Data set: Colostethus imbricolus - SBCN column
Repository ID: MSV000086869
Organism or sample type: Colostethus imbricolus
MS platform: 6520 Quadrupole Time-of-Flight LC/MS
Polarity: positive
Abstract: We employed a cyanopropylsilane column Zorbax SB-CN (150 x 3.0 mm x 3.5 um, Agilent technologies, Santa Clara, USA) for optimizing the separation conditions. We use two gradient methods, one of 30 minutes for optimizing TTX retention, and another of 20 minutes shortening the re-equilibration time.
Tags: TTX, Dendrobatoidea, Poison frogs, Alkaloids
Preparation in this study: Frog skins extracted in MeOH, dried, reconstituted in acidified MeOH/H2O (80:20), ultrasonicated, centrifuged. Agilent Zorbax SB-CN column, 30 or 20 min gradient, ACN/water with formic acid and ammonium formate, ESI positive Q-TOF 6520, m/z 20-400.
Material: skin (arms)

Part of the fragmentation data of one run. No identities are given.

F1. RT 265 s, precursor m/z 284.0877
mz,intensity
55.054,17
60.083,8
69.069,33
71.092,13
72.091,19
81.074,13
83.085,47
96.081,6
97.081,8
106.081,31
114.091,100
115.099,11
164.101,9
224.202,11
225.208,30

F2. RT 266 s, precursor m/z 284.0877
mz,intensity
41.039,52
55.055,71
60.081,17
67.054,36
68.057,25
69.070,100
79.059,46
81.066,19
96.081,47
98.098,31
114.092,51
114.971,12
153.068,19
209.871,8
224.199,15
227.179,23
238.118,24
238.188,4

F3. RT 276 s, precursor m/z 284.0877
mz,intensity
57.071,15
68.048,33
96.077,8
96.124,3
114.093,100
114.858,6
146.830,7
173.070,14
225.208,22

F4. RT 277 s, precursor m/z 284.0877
mz,intensity
60.084,32
69.069,20
70.075,19
70.099,5
72.084,38
79.057,24
79.074,14
80.061,23
93.069,32
96.078,45
96.134,4
113.101,23
114.093,100
114.154,8
119.072,6
227.152,5

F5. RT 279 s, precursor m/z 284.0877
mz,intensity
54.036,33
56.913,6
96.079,100
96.125,9
114.091,45
122.103,17
155.079,37
155.112,9

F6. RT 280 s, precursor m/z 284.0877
mz,intensity
43.056,22
67.053,37
79.051,9
113.113,16
114.091,100
209.163,19
209.213,5

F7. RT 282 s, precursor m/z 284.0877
mz,intensity
69.072,41
70.073,5
71.085,13
114.090,100

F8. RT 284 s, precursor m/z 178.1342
mz,intensity
44.051,100
56.052,50
65.040,17
67.054,27
68.055,20
69.043,15
81.070,28
91.054,21
93.059,14
94.065,18
108.080,27
109.075,33
121.079,32
134.091,16
135.093,14
159.144,14
176.119,18
178.137,95

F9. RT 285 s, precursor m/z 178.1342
mz,intensity
44.050,93
56.050,58
65.039,41
67.058,28
68.051,35
70.065,58
71.062,33
80.051,33
82.067,28
91.054,33
93.058,73
108.080,90
109.076,49
121.079,58
123.097,54
135.092,45
176.115,54
178.137,100

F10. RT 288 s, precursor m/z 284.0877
mz,intensity
43.056,65
81.071,66
96.080,69
97.060,10
98.980,6
114.096,100
114.934,16
134.018,8
148.113,6
220.211,56

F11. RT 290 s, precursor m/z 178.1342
mz,intensity
42.035,33
44.052,64
53.042,22
55.059,10
56.048,22
67.057,42
68.049,32
69.048,20
80.048,28
93.067,17
108.082,22
116.056,16
121.080,32
135.094,50
137.109,15
162.107,9
176.124,11
178.138,100

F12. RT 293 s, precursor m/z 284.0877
mz,intensity
44.013,17
60.082,21
72.084,6
96.079,47
114.091,100
185.104,32
185.175,4
206.193,31
206.237,7
220.206,25

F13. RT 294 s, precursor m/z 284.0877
mz,intensity
55.056,36
57.069,16
69.067,53
79.055,19
96.076,16
114.095,100
206.193,20
224.207,14

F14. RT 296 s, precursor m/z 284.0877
mz,intensity
41.039,15
55.055,37
69.071,22
96.084,13
97.067,18
97.113,4
114.093,63
190.156,5
206.192,100
220.948,6

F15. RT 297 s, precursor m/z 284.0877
mz,intensity
45.058,15
55.057,10
69.074,31
94.067,15
96.079,7
113.111,13
114.094,27
115.089,12
115.116,6
150.879,2
190.154,10
206.192,100
220.205,16
220.253,4

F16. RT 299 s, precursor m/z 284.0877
mz,intensity
42.034,20
44.011,37
44.045,3
56.059,28
79.057,15
86.992,4
93.071,24
93.119,3
96.077,7
113.099,8
114.092,65
184.114,27
206.190,79
220.206,100

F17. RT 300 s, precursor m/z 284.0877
mz,intensity
55.054,21
60.081,16
69.070,26
79.058,56
96.084,28
100.115,27
114.092,41
115.098,44
116.092,24
122.101,24
122.133,8
124.113,15
150.125,35
164.139,9
178.157,28
204.156,17
206.194,100
220.204,47

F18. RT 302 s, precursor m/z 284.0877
mz,intensity
43.054,12
57.073,23
69.074,24
84.078,5
86.101,25
93.067,10
96.082,17
110.099,15
114.091,25
122.100,11
150.129,17
164.145,11
166.156,12
206.190,100
206.966,5
209.171,20
220.216,33
224.200,11

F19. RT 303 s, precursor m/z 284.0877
mz,intensity
41.039,5
60.079,5
79.050,3
82.064,11
84.081,7
96.084,8
107.068,14
107.123,2
114.093,66
114.890,2
136.106,16
164.144,15
164.209,2
178.160,7
206.191,100
207.224,3
220.206,13
256.296,4

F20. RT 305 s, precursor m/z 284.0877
mz,intensity
44.052,7
55.056,4
79.053,14
96.083,6
107.086,6
114.092,17
120.081,7
140.142,4
151.142,4
164.142,16
166.158,7
176.147,5
178.162,2
192.170,8
206.193,100
207.029,3
220.197,2
221.207,5

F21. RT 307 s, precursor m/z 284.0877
mz,intensity
41.037,9
43.056,3
58.064,9
69.065,9
79.056,11
93.076,4
96.080,3
113.112,4
114.094,19
115.090,11
122.092,3
149.100,3
150.130,6
164.137,4
178.160,6
206.193,100
220.209,22

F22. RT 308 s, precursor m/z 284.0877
mz,intensity
43.057,9
56.050,6
60.083,23
69.071,8
82.080,4
94.069,4
96.081,8
97.068,5
114.095,13
122.098,16
124.110,10
150.137,6
151.131,8
164.149,12
204.174,11
206.192,100
207.190,3
220.207,34

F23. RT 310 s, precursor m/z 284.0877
mz,intensity
69.074,5
71.086,3
96.082,8
100.115,2
108.077,13
114.090,12
150.128,2
166.159,3
178.163,4
190.150,9
206.189,100
207.052,2
207.182,6
208.903,2
225.217,13

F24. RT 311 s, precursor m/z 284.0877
mz,intensity
58.043,15
69.071,7
79.050,3
113.108,6
114.093,3
122.098,4
123.108,14
125.125,10
136.111,31
150.126,17
164.145,15
179.163,10
205.189,6
206.193,100
207.184,5
219.048,3
220.203,28

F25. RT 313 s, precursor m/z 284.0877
mz,intensity
59.066,8
60.082,10
66.037,7
69.073,23
71.087,14
97.065,7
114.094,22
122.099,16
164.138,6
178.164,2
206.193,100

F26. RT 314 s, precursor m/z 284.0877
mz,intensity
55.059,7
69.072,21
79.057,25
96.085,17
113.112,4
113.129,3
114.088,23
150.125,5
164.146,8
182.096,8
206.192,100
220.213,24

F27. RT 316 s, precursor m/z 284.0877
mz,intensity
55.017,25
55.042,6
57.073,20
69.069,16
79.055,81
96.078,32
97.063,40
108.083,11
111.116,16
114.097,74
115.959,9
117.054,9
151.131,9
206.190,100
206.809,6
209.174,7
220.207,31
264.801,4

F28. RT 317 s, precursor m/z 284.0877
mz,intensity
43.056,22
55.055,25
57.069,17
69.070,17
71.896,4
80.062,6
81.053,6
95.074,11
96.083,24
97.071,17
113.104,19
114.092,100
114.153,7
164.141,18
178.154,9
178.197,3
206.191,26
220.204,29

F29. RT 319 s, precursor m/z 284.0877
mz,intensity
44.017,12
57.071,41
69.070,84
84.083,22
113.106,17
114.090,100
115.150,6
133.995,7
206.190,88
206.952,25
220.202,91

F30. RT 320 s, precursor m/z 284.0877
mz,intensity
43.055,52
44.012,69
55.055,71
60.083,69
77.038,37
81.071,32
96.083,70
97.088,36
98.102,28
105.083,6
114.091,74
149.136,46
149.187,6
160.121,13
206.189,100
220.206,68

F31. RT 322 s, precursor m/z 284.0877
mz,intensity
44.050,40
94.077,13
96.080,25
114.090,100
123.102,20
164.138,23
206.188,22
242.213,6

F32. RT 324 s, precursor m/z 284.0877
mz,intensity
43.054,32
57.070,30
66.916,3
69.071,15
96.086,14
113.108,22
113.152,2
114.093,100
206.194,20
206.253,3

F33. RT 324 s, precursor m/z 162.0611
mz,intensity
45.058,15
55.057,40
58.067,100
59.072,42
93.915,6
141.859,5

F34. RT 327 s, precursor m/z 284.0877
mz,intensity
55.058,26
58.065,34
79.057,43
96.079,67
97.071,18
114.093,100
115.100,14
115.120,8
117.118,6
206.186,18
206.849,4

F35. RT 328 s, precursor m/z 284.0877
mz,intensity
60.084,47
67.057,26
69.070,7
79.054,62
79.093,13
84.088,7
97.063,44
98.099,10
114.093,100
115.090,30
115.127,7
171.118,10
220.205,33

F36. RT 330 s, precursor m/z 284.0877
mz,intensity
60.077,66
69.073,67
79.059,14
86.096,37
109.063,20
114.092,100
138.105,31
192.158,18
206.196,37

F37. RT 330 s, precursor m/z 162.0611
mz,intensity
43.022,35
58.066,100
59.075,46
60.085,30
85.029,10
85.062,4

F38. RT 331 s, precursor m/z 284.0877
mz,intensity
43.057,40
55.058,47
69.075,12
79.058,76
93.064,38
96.083,48
114.091,100
115.091,44
115.139,7
209.157,12

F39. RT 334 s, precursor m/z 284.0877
mz,intensity
55.024,3
60.081,18
69.069,4
79.057,35
81.070,23
96.080,41
97.071,23
113.097,5
114.092,100
150.120,9
209.165,13
220.209,15

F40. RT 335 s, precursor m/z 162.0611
mz,intensity
43.020,100
58.066,43
59.072,9
60.086,6
102.098,36

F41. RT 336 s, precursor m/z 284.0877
mz,intensity
55.056,27
77.038,40
79.058,39
80.092,4
96.081,33
97.065,47
97.119,4
113.104,13
114.096,100
164.135,22

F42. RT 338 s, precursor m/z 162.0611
mz,intensity
43.018,33
45.058,44
58.066,100
60.082,85
77.038,20
92.052,24
92.084,5

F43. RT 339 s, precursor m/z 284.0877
mz,intensity
73.064,8
113.106,13
114.090,100
115.091,21
115.133,3
117.852,2
178.160,17
206.193,21

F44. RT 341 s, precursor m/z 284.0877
mz,intensity
44.012,36
55.054,25
69.072,36
71.052,14
79.055,19
86.099,16
97.065,28
113.983,9
114.092,100
115.092,12
206.175,12
209.157,10

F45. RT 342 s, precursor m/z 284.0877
mz,intensity
43.055,12
55.018,4
57.072,5
60.080,21
69.071,7
70.079,3
71.051,13
86.091,6
96.087,8
113.111,7
114.092,100
115.097,11

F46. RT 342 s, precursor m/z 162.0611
mz,intensity
44.052,16
58.067,100
59.078,17
60.082,23

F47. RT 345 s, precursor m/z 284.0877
mz,intensity
41.040,9
41.057,2
44.012,8
79.054,10
96.083,12
113.107,25
114.092,100
114.147,10
115.091,15

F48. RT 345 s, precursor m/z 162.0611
mz,intensity
43.023,18
45.058,39
58.065,100
59.037,11
59.073,18
60.083,92
77.041,17
85.030,40

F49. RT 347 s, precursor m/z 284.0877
mz,intensity
69.072,21
79.051,12
79.069,4
96.085,15
96.114,3
97.082,13
100.114,7
109.100,32
114.091,100

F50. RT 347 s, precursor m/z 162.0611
mz,intensity
43.018,70
58.066,100
59.077,11
60.083,36
85.032,13
85.073,4
102.090,4
146.097,11

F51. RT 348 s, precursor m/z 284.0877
mz,intensity
42.034,9
55.055,3
60.081,6
69.066,10
72.080,7
96.080,32
96.125,3
114.092,100
115.094,4
209.163,12

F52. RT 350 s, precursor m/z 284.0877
mz,intensity
60.078,28
69.068,14
79.061,6
96.080,28
97.086,8
114.092,100
206.931,4
209.163,5

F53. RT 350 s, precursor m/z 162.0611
mz,intensity
43.019,12
45.056,23
58.066,100
59.073,50
62.936,12
84.962,35
85.020,5

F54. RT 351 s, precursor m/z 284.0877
mz,intensity
60.080,26
69.068,22
69.102,7
96.083,13
96.109,5
114.093,100
149.011,31
164.813,10
181.890,4
206.185,13

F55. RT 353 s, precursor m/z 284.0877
mz,intensity
44.052,52
54.034,59
54.075,5
55.060,49
57.067,23
68.049,32
68.078,7
69.070,70
78.041,5
79.057,58
96.083,49
97.116,11
114.090,100
137.091,6
209.168,31
228.162,21
236.118,11

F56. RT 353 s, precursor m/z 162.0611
mz,intensity
43.021,100
57.040,16
58.065,94
77.038,17
84.962,38

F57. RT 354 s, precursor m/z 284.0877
mz,intensity
55.054,35
69.069,47
69.096,9
73.059,47
79.061,13
96.080,19
110.097,19
114.095,100
115.036,11
220.205,6

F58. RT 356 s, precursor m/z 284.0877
mz,intensity
44.013,9
57.069,19
69.071,25
96.080,35
113.105,13
114.093,100
133.104,3
151.138,21
151.182,3
206.180,6
225.196,4

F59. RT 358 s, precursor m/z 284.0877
mz,intensity
43.052,9
60.082,43
69.073,100
71.087,10
73.066,41
79.053,61
100.110,22
113.100,8
114.093,61
114.960,4
115.096,5

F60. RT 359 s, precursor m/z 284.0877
mz,intensity
57.070,14
60.082,16
68.053,28
69.077,34
72.050,5
72.063,3
83.089,14
96.081,37
96.878,3
97.064,21
114.094,100
115.100,3
115.846,3
126.124,8
193.164,18
193.200,3
206.188,15

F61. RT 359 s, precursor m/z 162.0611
mz,intensity
43.018,100
43.078,7
58.066,62
58.100,7

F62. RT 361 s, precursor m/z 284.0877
mz,intensity
55.058,66
79.059,19
96.082,19
105.069,27
113.110,20
114.093,100
114.156,3
114.890,8
206.200,9

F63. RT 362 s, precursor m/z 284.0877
mz,intensity
55.056,62
60.084,18
68.047,29
68.092,5
69.071,16
96.081,49
97.939,16
113.108,25
114.091,100
114.154,4
157.103,39
206.193,23
209.171,38

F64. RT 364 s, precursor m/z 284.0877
mz,intensity
55.056,13
57.070,20
59.084,4
69.067,16
70.077,12
96.081,37
114.094,100
114.934,6
115.098,7
151.851,2

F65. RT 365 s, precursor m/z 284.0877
mz,intensity
67.056,60
67.081,15
69.068,27
70.076,57
71.085,42
96.084,100
114.092,100
114.153,9
115.104,47
115.147,5
206.185,26
209.159,11

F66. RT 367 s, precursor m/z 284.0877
mz,intensity
67.054,34
67.096,4
69.069,16
79.058,19
96.085,37
114.093,100
115.089,21
144.057,21
150.133,8

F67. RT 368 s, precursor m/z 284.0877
mz,intensity
41.040,9
79.054,30
79.112,3
80.057,16
97.067,5
97.094,3
113.109,36
114.092,100
122.111,18
122.163,3
124.076,2

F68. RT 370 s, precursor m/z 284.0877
mz,intensity
41.038,3
55.060,10
70.075,12
96.079,70
96.128,5
113.107,24
113.902,5
114.091,100
115.093,30

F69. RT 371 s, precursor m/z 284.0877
mz,intensity
67.052,9
69.076,18
87.946,7
96.084,21
113.852,5
114.091,100
115.062,4
115.096,54
121.097,11

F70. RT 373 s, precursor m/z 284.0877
mz,intensity
69.071,38
96.082,20
114.091,100
145.998,7
206.188,14

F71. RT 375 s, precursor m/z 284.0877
mz,intensity
69.075,72
77.039,13
79.057,24
96.082,100
96.108,22
113.111,30
114.085,30
115.099,36
115.958,18
204.176,12

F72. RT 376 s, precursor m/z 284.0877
mz,intensity
43.057,24
55.055,9
57.071,11
68.053,3
69.077,8
78.950,11
79.055,11
96.083,11
97.064,23
97.116,3
113.110,14
114.094,100
206.168,11
227.174,7

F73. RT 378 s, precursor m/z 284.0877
mz,intensity
60.081,3
68.051,43
68.093,4
69.070,19
96.080,36
96.130,4
97.071,18
114.095,100
160.113,16
160.159,5

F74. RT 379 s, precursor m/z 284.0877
mz,intensity
41.040,19
43.054,20
60.079,11
67.052,18
79.054,15
79.099,3
88.021,5
96.074,10
97.071,20
113.840,3
114.094,100
115.090,7
